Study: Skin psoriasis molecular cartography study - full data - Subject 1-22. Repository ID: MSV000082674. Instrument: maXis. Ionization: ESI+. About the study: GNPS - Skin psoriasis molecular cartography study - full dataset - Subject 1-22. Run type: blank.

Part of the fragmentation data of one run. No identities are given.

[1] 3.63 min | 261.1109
96.088=101|97.966=102|101.060=74|107.084=94|123.041=93|123.083=149|137.098=86|153.129=86|157.128=104|169.086=102|189.121=127|207.094=109|213.151=91|225.109=75|227.122=104|227.167=81|243.172=90|261.109=1000

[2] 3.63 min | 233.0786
121.110=41|123.080=46|127.072=53|137.090=59|151.152=34|171.108=37|173.084=38|173.119=60|176.044=41|186.120=51|190.971=38|205.008=62|212.159=46|215.062=47|215.131=66|217.110=81|217.146=109|233.080=1000

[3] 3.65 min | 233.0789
97.065=73|99.078=34|101.058=41|115.079=41|123.043=38|123.079=42|123.104=48|137.099=45|139.109=36|143.110=34|149.134=29|157.088=53|160.991=29|181.120=49|197.156=39|213.112=35|217.147=53|233.078=1000

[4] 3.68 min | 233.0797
97.063=50|99.075=35|100.999=35|115.076=27|125.091=34|173.082=27|176.089=33|179.142=22|181.121=63|189.110=55|191.003=37|197.111=31|215.128=38|216.140=41|217.109=64|217.141=81|218.101=48|233.079=1000

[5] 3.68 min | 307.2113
85.104=75|97.068=105|113.059=103|117.094=125|121.013=133|137.010=91|137.093=76|153.003=169|171.012=436|175.128=103|205.116=85|211.059=83|223.117=135|239.111=224|240.110=85|291.220=175|292.218=89|307.211=1000

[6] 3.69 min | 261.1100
97.064=96|108.985=65|109.103=69|123.119=99|173.131=76|175.004=70|183.095=64|184.108=101|191.163=79|193.071=91|209.146=75|210.153=93|225.153=89|227.161=258|243.101=254|243.127=81|243.155=74|261.111=1000

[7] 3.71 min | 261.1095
98.980=101|127.083=129|147.102=103|193.025=115|200.096=200|204.185=97|216.082=104|221.093=113|221.117=98|225.090=121|225.155=111|227.160=259|228.170=110|242.063=141|243.102=540|243.139=102|245.135=225|261.111=1000

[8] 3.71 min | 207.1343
97.085=133|105.031=47|115.068=71|115.110=70|123.077=85|171.133=87|181.978=53|187.087=81|189.052=51|189.145=69|191.159=51|192.137=48|207.136=1000

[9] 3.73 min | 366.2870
85.061=128|101.061=278|103.046=128|117.091=324|136.078=144|157.095=126|157.124=553|175.160=169|177.028=142|215.167=131|251.153=150|307.160=141|309.122=202|349.168=135|349.263=1000|350.259=148|350.890=132|351.243=164

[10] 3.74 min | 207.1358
111.048=85|113.061=109|115.074=105|115.113=96|117.089=90|119.087=78|160.119=97|161.130=111|165.094=118|171.118=78|174.111=102|181.021=76|186.976=68|188.975=81|189.147=72|191.071=75|191.163=110|207.136=1000

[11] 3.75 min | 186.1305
95.082=77|109.064=94|109.102=80|123.116=460|125.059=99|125.096=99|127.075=103|145.103=181|149.135=100|163.114=1000|164.115=216|167.108=123|167.143=111|169.088=130|169.120=120|181.125=350|182.132=97|186.131=487

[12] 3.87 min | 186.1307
85.066=85|107.087=111|121.099=56|123.079=76|123.116=76|123.139=69|127.075=70|145.106=134|163.115=1000|164.121=68|165.109=57|167.106=157|167.143=409|168.079=62|168.142=108|181.127=524|182.126=143|186.130=585
